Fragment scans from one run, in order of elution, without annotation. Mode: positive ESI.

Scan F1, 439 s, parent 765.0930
169.123: 4
191.178: 4
195.136: 3
205.197: 2
209.156: 3
237.182: 3
245.226: 4
249.182: 3
341.282: 14
359.294: 89
360.297: 28
361.303: 5
381.277: 22
382.280: 6
399.285: 100
400.290: 31
401.290: 3
739.565: 2
757.584: 2

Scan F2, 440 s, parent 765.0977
135.117: 2
149.134: 2
163.147: 3
169.126: 2
177.167: 3
183.136: 2
195.138: 3
209.147: 4
221.153: 3
237.181: 2
341.277: 9
342.285: 5
359.292: 92
360.295: 27
361.298: 4
381.274: 19
382.274: 3
399.286: 100
400.289: 30
401.290: 2

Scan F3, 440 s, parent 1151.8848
399.283: 100
400.288: 34
401.286: 5
775.577: 27
776.579: 12
777.573: 5

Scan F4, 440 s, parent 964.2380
175.135: 10
197.137: 4
243.117: 6
247.122: 5
277.228: 7
283.121: 4
293.241: 5
357.164: 4
359.298: 11
379.176: 4
393.174: 5
399.283: 100
400.298: 13
452.385: 6
487.220: 4
507.193: 5
507.250: 6
585.253: 4
587.424: 8
587.944: 10
775.563: 5
817.790: 5

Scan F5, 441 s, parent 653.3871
111.116: 6
114.064: 5
115.075: 5
165.050: 5
186.123: 5
191.110: 5
204.093: 6
211.046: 5
211.092: 6
237.117: 7
247.128: 6
249.103: 6
255.119: 5
271.113: 7
291.155: 6
292.229: 5
293.167: 6
314.222: 5
327.181: 6
350.217: 6
351.208: 5
353.161: 7
357.187: 10
359.288: 7
363.144: 5
366.163: 5
367.158: 6
371.285: 6
375.246: 8
376.193: 6
409.260: 6
486.359: 5
507.353: 5
519.278: 6
651.457: 7
653.384: 100

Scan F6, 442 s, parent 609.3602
119.088: 8
123.117: 8
137.057: 7
157.051: 6
163.031: 6
175.149: 7
179.067: 6
182.122: 5
187.120: 8
193.081: 9
197.083: 5
202.082: 7
206.091: 8
211.157: 6
223.111: 6
229.068: 6
237.108: 5
239.124: 5
247.203: 5
249.174: 5
251.087: 8
251.125: 7
289.112: 10
289.149: 7
295.112: 6
311.180: 10
313.148: 13
317.167: 6
318.109: 7
321.208: 6
325.146: 7
335.181: 8
351.174: 6
353.261: 7
365.176: 8
609.360: 100

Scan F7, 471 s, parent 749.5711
135.117: 5
137.095: 4
167.093: 5
175.142: 5
189.157: 6
191.180: 6
195.133: 6
215.182: 11
233.127: 4
235.129: 6
243.207: 5
244.211: 4
247.172: 4
261.151: 7
263.195: 10
271.128: 4
297.259: 4
321.278: 6
329.158: 5
335.176: 5
339.262: 9
340.273: 5
351.138: 4
357.274: 100
358.278: 31
359.293: 5
361.266: 5
377.230: 4
377.263: 8
377.300: 4
381.209: 4
381.260: 4
399.202: 4
409.189: 5
409.301: 4
415.190: 4

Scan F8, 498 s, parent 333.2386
62.928: 2
109.100: 8
119.084: 2
123.079: 3
137.090: 4
139.015: 3
147.113: 3
150.091: 12
152.107: 13
194.079: 5
195.087: 20
209.110: 3
224.126: 100
282.060: 2

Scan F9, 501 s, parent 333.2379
93.070: 3
95.088: 4
107.085: 6
109.086: 4
109.102: 5
135.117: 3
136.107: 5
137.062: 3
138.096: 3
150.089: 12
152.108: 7
164.105: 5
165.091: 3
194.078: 10
195.089: 37
224.125: 100

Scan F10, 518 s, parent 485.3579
119.091: 5
120.058: 8
121.105: 10
123.044: 8
123.081: 10
139.079: 5
149.056: 9
152.076: 5
165.051: 5
165.131: 6
181.086: 13
184.990: 6
189.003: 5
208.100: 7
224.062: 7
225.106: 5
251.094: 6
253.110: 5
262.160: 7
295.101: 6
296.150: 7
319.118: 11
375.184: 7
449.303: 5
482.316: 6
485.353: 100

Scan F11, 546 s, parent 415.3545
91.055: 4
95.084: 7
97.104: 3
103.059: 3
109.089: 3
112.053: 4
123.040: 3
123.080: 7
124.086: 3
135.080: 3
135.109: 2
136.122: 3
148.982: 3
149.102: 2
151.074: 100
152.078: 12
155.067: 4
163.110: 5
165.088: 6
173.137: 3
173.164: 2
175.108: 3
177.087: 9
181.080: 5
190.093: 3
191.104: 18
192.117: 5
193.107: 3
205.120: 12
224.094: 2
249.179: 3

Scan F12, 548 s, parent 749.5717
109.030: 7
109.098: 12
179.064: 6
180.099: 5
182.087: 6
184.070: 13
187.143: 6
229.191: 8
237.110: 5
261.105: 7
275.199: 9
301.107: 6
303.081: 7
322.256: 7
329.166: 12
339.260: 6
355.168: 5
357.275: 100
358.282: 17
389.198: 6
397.190: 7
399.178: 5
399.222: 5
401.222: 6
403.187: 7
405.262: 6
419.276: 5
421.206: 5
422.337: 5
477.225: 6
480.261: 6
483.244: 6
489.224: 8
653.628: 6
691.416: 5
747.434: 5

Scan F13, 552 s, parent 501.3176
95.080: 9
107.050: 8
123.038: 6
137.096: 6
139.066: 6
149.136: 6
151.078: 8
153.096: 8
159.118: 7
163.068: 6
164.086: 6
165.093: 13
178.101: 12
193.080: 10
199.088: 6
205.126: 6
220.176: 6
233.136: 6
235.126: 18
271.119: 7
297.129: 6
309.134: 6
335.174: 8
351.183: 6
443.348: 5
446.389: 6
501.323: 100

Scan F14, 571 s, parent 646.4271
95.086: 6
123.045: 6
124.047: 5
167.066: 6
179.070: 9
181.080: 8
183.064: 7
193.049: 7
197.074: 11
207.139: 6
216.137: 7
234.148: 26
239.118: 8
243.091: 6
260.149: 8
262.139: 8
267.116: 6
280.155: 15
282.095: 6
285.122: 7
305.148: 9
329.152: 8
341.158: 9
343.174: 7
362.166: 7
375.250: 7
419.256: 6
422.179: 6
474.275: 7
534.295: 12
535.300: 7
544.435: 6
586.404: 20
587.398: 16
644.397: 7
646.428: 100

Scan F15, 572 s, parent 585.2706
107.085: 3
130.096: 5
137.059: 5
146.116: 4
177.093: 4
179.070: 6
179.104: 7
183.061: 5
192.138: 4
209.075: 11
219.136: 4
221.111: 3
222.115: 3
234.998: 4
237.110: 7
249.151: 4
253.101: 12
253.132: 8
255.111: 4
267.110: 5
279.226: 3
281.132: 6
283.113: 5
286.134: 3
297.160: 5
299.139: 100
300.140: 16
301.150: 11
313.154: 5
323.136: 6
325.156: 6
327.141: 4
329.155: 4
335.221: 4
380.174: 4
385.148: 3

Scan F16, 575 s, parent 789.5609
109.062: 6
115.071: 6
123.039: 10
135.115: 6
137.053: 8
151.144: 7
179.069: 11
181.089: 7
184.074: 9
185.073: 7
193.118: 6
198.075: 6
209.072: 10
237.103: 9
242.271: 7
251.121: 8
253.097: 7
256.111: 6
265.139: 6
268.118: 7
269.108: 9
305.168: 6
313.099: 6
329.153: 6
337.163: 7
345.147: 6
347.274: 7
357.274: 6
358.284: 10
443.253: 7
457.194: 6
483.193: 8
605.541: 6
617.380: 6
787.415: 6
789.557: 100

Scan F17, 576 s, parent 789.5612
141.085: 5
153.053: 6
154.095: 5
173.119: 6
184.074: 12
185.074: 5
207.099: 6
211.097: 5
247.167: 6
249.153: 4
288.086: 6
291.156: 6
327.184: 5
341.159: 7
351.134: 6
353.150: 5
357.273: 11
358.281: 14
360.279: 5
365.148: 9
371.178: 5
379.290: 5
385.188: 8
395.163: 5
400.218: 5
401.160: 5
405.194: 4
411.156: 6
412.167: 5
415.273: 4
433.169: 5
443.166: 5
554.323: 5
729.659: 5
787.581: 5
789.556: 100

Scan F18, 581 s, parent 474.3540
97.097: 5
123.040: 9
123.082: 5
132.993: 5
137.131: 5
146.971: 7
151.105: 4
169.054: 4
181.087: 15
181.121: 5
197.078: 5
203.026: 6
205.149: 5
215.074: 6
229.070: 6
239.120: 5
250.105: 5
307.108: 6
308.107: 5
345.126: 5
361.199: 6
362.227: 25
363.233: 21
429.283: 5
472.328: 4
474.352: 100

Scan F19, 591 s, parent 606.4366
123.041: 13
141.052: 8
149.096: 9
175.142: 8
177.091: 12
190.124: 15
191.062: 8
207.104: 9
209.082: 9
217.122: 22
219.135: 10
230.150: 9
235.131: 38
237.111: 9
258.146: 34
263.126: 12
265.105: 8
276.158: 100
277.167: 15
294.186: 8
295.149: 12
319.153: 12
321.252: 8
322.162: 29
323.165: 15
336.179: 33
337.204: 13
348.142: 9
349.193: 10
365.174: 8
382.194: 9
399.193: 13
434.295: 40
489.389: 8
494.304: 9
606.440: 25

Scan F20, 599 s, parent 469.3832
109.098: 11
111.117: 7
123.041: 23
123.121: 6
124.038: 7
142.124: 5
155.073: 6
169.076: 7
175.150: 7
183.062: 5
191.063: 9
193.118: 7
195.096: 5
198.123: 6
207.101: 9
209.079: 6
209.106: 6
219.131: 5
221.110: 10
233.160: 7
237.215: 6
239.111: 6
251.124: 7
253.144: 5
255.120: 7
263.121: 6
265.130: 5
267.109: 12
277.120: 8
278.109: 5
293.114: 5
295.125: 5
315.267: 5
367.233: 5
467.305: 6
469.378: 100

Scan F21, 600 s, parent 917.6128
149.059: 4
259.169: 6
415.175: 100
416.177: 25
471.235: 94
472.240: 34
473.238: 8
527.301: 99
528.304: 38
529.304: 7
563.225: 33
564.228: 14
581.236: 56
582.240: 30
583.246: 5
583.360: 16
584.363: 8
619.290: 24
620.292: 6
637.301: 42
638.306: 18
639.314: 5
639.430: 11
640.422: 4
675.352: 22
676.358: 9
693.370: 20
694.375: 8
695.354: 4
731.411: 24
732.412: 9
749.421: 13
750.437: 7
787.473: 4
843.547: 4
844.562: 4

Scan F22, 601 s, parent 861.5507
83.050: 4
125.061: 4
149.062: 6
153.051: 5
153.095: 4
163.113: 7
209.121: 4
219.170: 4
225.110: 4
227.123: 5
267.124: 5
268.125: 4
277.178: 4
415.173: 100
416.179: 23
471.234: 82
472.237: 31
473.249: 10
527.297: 92
528.300: 28
529.300: 12
563.223: 27
564.238: 10
581.232: 19
582.250: 9
583.357: 10
593.397: 5
619.289: 17
620.295: 5
637.298: 17
675.346: 16
693.366: 4
731.410: 13
732.401: 5
732.443: 4
861.547: 4

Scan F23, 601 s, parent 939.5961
139.086: 2
149.061: 2
153.091: 2
179.096: 2
195.097: 2
197.077: 2
256.081: 3
259.123: 3
385.242: 2
415.188: 3
425.229: 2
457.229: 2
471.244: 2
472.234: 4
507.252: 3
527.296: 6
528.306: 8
582.246: 2
583.239: 2
584.369: 2
637.292: 4
638.291: 3
639.304: 3
676.361: 3
683.355: 2
694.340: 3
694.378: 3
695.372: 5
750.423: 4
752.424: 3
939.594: 100

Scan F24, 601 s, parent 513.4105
86.099: 7
97.065: 5
121.062: 5
123.044: 7
124.088: 5
135.122: 5
138.064: 4
151.151: 6
154.063: 5
155.065: 4
165.060: 5
165.092: 4
177.086: 7
178.089: 6
179.076: 6
179.103: 4
180.104: 4
183.063: 5
194.092: 9
195.114: 5
197.081: 6
209.081: 8
234.089: 6
251.128: 5
269.144: 4
281.140: 6
329.148: 6
365.196: 4
481.212: 4
513.410: 100

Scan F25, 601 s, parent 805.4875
83.086: 5
111.083: 6
125.064: 5
149.057: 8
163.111: 5
179.067: 6
205.121: 5
209.063: 6
219.169: 8
237.108: 9
267.122: 13
339.168: 7
369.181: 6
397.189: 5
399.214: 5
415.177: 100
416.179: 17
417.192: 8
443.225: 6
471.237: 63
472.232: 12
489.256: 5
527.303: 48
528.302: 20
529.306: 8
563.225: 13
564.234: 7
569.335: 6
581.235: 11
582.243: 6
583.224: 6
619.302: 6
675.351: 8
676.366: 9
677.512: 5
802.536: 5

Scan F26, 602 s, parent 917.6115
149.063: 4
219.178: 3
259.170: 7
415.173: 93
416.178: 23
471.236: 100
472.237: 22
473.247: 3
527.299: 89
528.302: 37
529.302: 5
563.224: 22
564.232: 7
565.245: 3
581.236: 60
582.239: 23
583.241: 4
583.360: 12
584.370: 5
619.289: 19
620.297: 7
621.301: 3
637.300: 38
638.297: 16
639.314: 3
639.417: 4
675.350: 21
676.356: 7
677.372: 3
693.362: 23
694.363: 12
731.406: 16
732.416: 6
749.428: 13
750.430: 3
787.486: 6

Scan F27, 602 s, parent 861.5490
149.060: 9
163.105: 4
175.134: 3
202.100: 4
205.118: 5
219.174: 3
223.103: 4
267.119: 5
385.183: 5
415.172: 95
416.177: 22
471.232: 93
472.244: 20
473.234: 5
527.296: 100
528.294: 31
529.307: 7
563.224: 27
564.222: 10
581.234: 28
582.232: 5
583.239: 5
583.362: 12
584.357: 4
619.284: 22
620.280: 6
621.283: 4
637.306: 12
638.313: 9
675.352: 13
676.359: 8
693.366: 14
731.413: 11
732.412: 5
733.449: 4
861.536: 4

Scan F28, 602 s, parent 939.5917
137.065: 4
173.099: 3
234.162: 3
236.120: 3
279.108: 3
280.162: 3
291.190: 3
415.168: 6
416.173: 5
431.288: 4
471.244: 7
474.245: 3
477.199: 4
528.311: 3
564.221: 3
581.241: 3
582.242: 6
584.373: 5
619.282: 3
638.312: 3
639.310: 5
662.492: 3
675.374: 3
694.361: 6
695.374: 6
731.418: 7
732.444: 4
750.405: 7
939.587: 100

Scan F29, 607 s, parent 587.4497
100.075: 3
123.039: 3
164.080: 5
175.113: 4
177.088: 100
178.087: 6
179.096: 3
181.081: 5
183.061: 3
193.053: 4
193.084: 4
193.120: 36
194.122: 5
195.101: 4
197.074: 7
211.053: 7
211.100: 4
213.072: 3
223.099: 4
237.150: 5
251.122: 4
265.102: 3
277.148: 3
281.171: 9
287.143: 6
297.200: 3
309.201: 11
329.150: 6
335.217: 3
337.237: 9
338.234: 6
383.199: 5
383.229: 3
432.352: 3
441.313: 4
585.487: 8

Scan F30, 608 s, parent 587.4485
95.084: 8
99.043: 5
123.039: 16
125.089: 5
137.056: 8
153.052: 6
177.088: 100
181.081: 12
191.062: 5
193.049: 5
193.119: 24
194.117: 6
195.096: 8
197.076: 18
207.093: 11
211.060: 27
225.106: 9
237.150: 5
249.081: 6
253.142: 6
255.117: 9
267.119: 7
281.171: 6
309.207: 14
313.163: 7
323.140: 7
325.170: 7
329.154: 8
330.153: 6
335.225: 7
337.230: 9
338.240: 7
419.237: 6
441.319: 7
489.417: 6
585.487: 6

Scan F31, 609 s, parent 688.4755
95.081: 8
123.044: 21
123.079: 10
137.058: 13
139.036: 7
163.114: 8
179.064: 13
181.081: 16
193.083: 9
197.077: 21
237.106: 9
244.137: 9
249.167: 8
251.157: 8
253.112: 13
255.118: 17
262.150: 8
267.117: 10
290.140: 11
291.109: 9
308.148: 33
309.158: 11
313.155: 11
325.155: 12
327.130: 8
365.196: 8
385.183: 7
393.188: 8
400.247: 7
517.336: 8
626.439: 7
628.451: 24
629.465: 10
685.448: 10
686.462: 17
688.476: 100

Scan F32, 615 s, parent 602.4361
109.102: 6
123.030: 6
137.056: 7
152.073: 6
153.075: 6
153.126: 5
163.131: 6
177.081: 5
180.082: 7
181.081: 7
183.063: 5
195.105: 6
197.079: 11
207.068: 7
207.095: 5
209.076: 5
255.118: 8
267.115: 5
279.117: 11
286.139: 5
289.108: 5
289.217: 5
299.148: 8
301.136: 5
305.214: 5
314.166: 5
321.255: 5
329.158: 5
345.153: 5
385.176: 5
434.255: 6
488.297: 24
490.312: 35
491.329: 10
600.421: 30
602.436: 100

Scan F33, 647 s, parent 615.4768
109.104: 5
121.061: 5
123.043: 7
129.094: 4
137.050: 6
177.087: 100
178.087: 7
180.104: 4
193.080: 4
193.119: 41
195.093: 4
209.073: 6
209.144: 7
223.091: 4
241.067: 12
251.119: 4
253.115: 4
255.117: 5
256.124: 4
263.130: 4
269.090: 4
281.093: 5
309.164: 4
309.199: 10
310.201: 3
311.132: 5
311.186: 3
313.161: 4
329.154: 6
337.228: 12
338.240: 10
341.161: 5
342.181: 4
351.168: 6
469.354: 9
613.519: 5

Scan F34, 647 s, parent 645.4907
85.106: 7
96.054: 8
97.068: 7
123.042: 12
128.965: 7
137.052: 11
151.149: 10
153.091: 9
177.088: 100
178.087: 15
183.058: 7
193.120: 41
195.066: 16
195.103: 13
197.076: 18
209.078: 10
221.120: 9
237.112: 10
237.146: 7
250.146: 10
255.120: 9
265.172: 34
271.113: 8
295.152: 10
309.199: 40
313.160: 13
329.147: 8
337.162: 7
337.229: 28
338.230: 9
341.152: 12
342.186: 8
399.186: 8
469.343: 11
473.430: 8
643.528: 8

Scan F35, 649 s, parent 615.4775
95.045: 6
121.063: 6
123.038: 9
123.081: 13
137.057: 11
151.071: 8
153.088: 8
165.054: 12
177.087: 100
178.089: 10
179.105: 8
191.097: 7
193.119: 52
195.070: 5
195.094: 5
197.080: 11
223.057: 7
241.068: 13
253.105: 5
255.122: 5
277.147: 5
279.113: 5
293.138: 5
309.127: 6
309.201: 9
325.165: 7
329.149: 8
336.154: 5
337.234: 26
338.234: 8
339.171: 5
341.153: 10
353.166: 5
469.350: 10
498.380: 5
556.381: 5

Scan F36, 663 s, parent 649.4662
121.108: 5
167.064: 6
178.092: 5
190.117: 9
195.059: 5
211.057: 5
213.074: 22
229.064: 6
237.104: 6
251.122: 6
255.113: 5
263.125: 7
266.146: 6
276.157: 6
286.141: 17
297.133: 6
303.182: 5
304.152: 9
314.141: 5
317.136: 7
322.164: 6
330.159: 6
343.103: 5
345.146: 7
353.154: 7
378.225: 9
391.218: 10
426.209: 5
477.313: 10
535.317: 6
537.328: 9
538.341: 8
589.435: 6
590.434: 6
647.453: 22
649.462: 100

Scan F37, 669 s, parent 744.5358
137.053: 11
139.074: 15
195.100: 9
209.076: 9
209.116: 8
223.099: 7
237.100: 7
244.131: 8
248.122: 7
249.113: 7
255.116: 9
295.123: 8
297.130: 8
305.175: 9
307.145: 13
308.148: 28
309.137: 7
309.163: 9
311.136: 7
321.042: 7
329.155: 8
367.173: 7
369.157: 8
371.166: 7
385.188: 7
388.234: 7
403.193: 12
411.203: 11
418.218: 8
418.376: 7
423.241: 7
425.221: 14
453.033: 7
517.417: 7
684.521: 9
744.534: 100

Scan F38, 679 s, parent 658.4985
121.061: 8
123.043: 15
179.099: 7
181.100: 6
195.099: 15
207.096: 6
209.081: 14
215.091: 6
221.113: 8
233.074: 9
253.108: 8
255.111: 6
267.116: 9
295.143: 7
296.201: 6
313.155: 6
313.175: 9
323.179: 6
325.169: 7
329.157: 13
339.139: 10
343.173: 7
353.159: 6
355.168: 7
387.212: 11
399.163: 8
413.171: 7
432.235: 6
434.239: 9
544.358: 24
545.357: 9
546.376: 34
587.538: 6
656.487: 35
656.563: 6
658.497: 100

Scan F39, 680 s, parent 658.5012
123.041: 17
165.089: 7
179.063: 9
181.081: 10
183.059: 6
195.099: 19
197.077: 7
205.081: 5
207.099: 7
209.078: 10
211.093: 5
218.188: 6
223.099: 5
227.091: 5
253.142: 5
255.118: 11
267.107: 5
281.100: 5
281.133: 9
297.134: 6
305.130: 5
313.168: 5
323.163: 6
325.151: 7
329.155: 10
339.181: 5
341.156: 9
353.152: 5
369.197: 8
434.243: 11
526.264: 6
544.363: 9
546.368: 21
547.384: 14
656.483: 44
658.495: 100

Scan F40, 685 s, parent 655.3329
123.040: 34
152.049: 30
164.077: 31
165.089: 36
177.089: 29
179.073: 38
192.141: 30
197.076: 73
197.116: 35
210.121: 29
237.144: 33
253.101: 63
253.138: 52
255.117: 55
264.119: 77
265.177: 32
267.121: 45
277.140: 31
282.155: 32
293.129: 72
308.149: 30
311.199: 32
313.163: 100
325.157: 37
327.149: 45
329.151: 31
335.211: 39
348.170: 38
351.155: 32
353.161: 35
365.189: 33
385.181: 37
397.171: 35
434.248: 30
546.370: 89
655.328: 42

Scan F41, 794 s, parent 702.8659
124.080: 5
158.966: 16
163.075: 5
226.870: 6
226.949: 100
227.958: 8
228.952: 9
294.935: 7
303.074: 5
311.926: 5
362.923: 36
363.161: 6
371.839: 6
397.148: 5
430.913: 15
455.096: 5

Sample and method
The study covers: Homo sapiens, Bacteria
MS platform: Orbitrap Fusion
Preparation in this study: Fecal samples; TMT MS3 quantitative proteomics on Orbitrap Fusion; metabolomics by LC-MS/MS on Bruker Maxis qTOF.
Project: UC Severity Multiomics MSV000082094
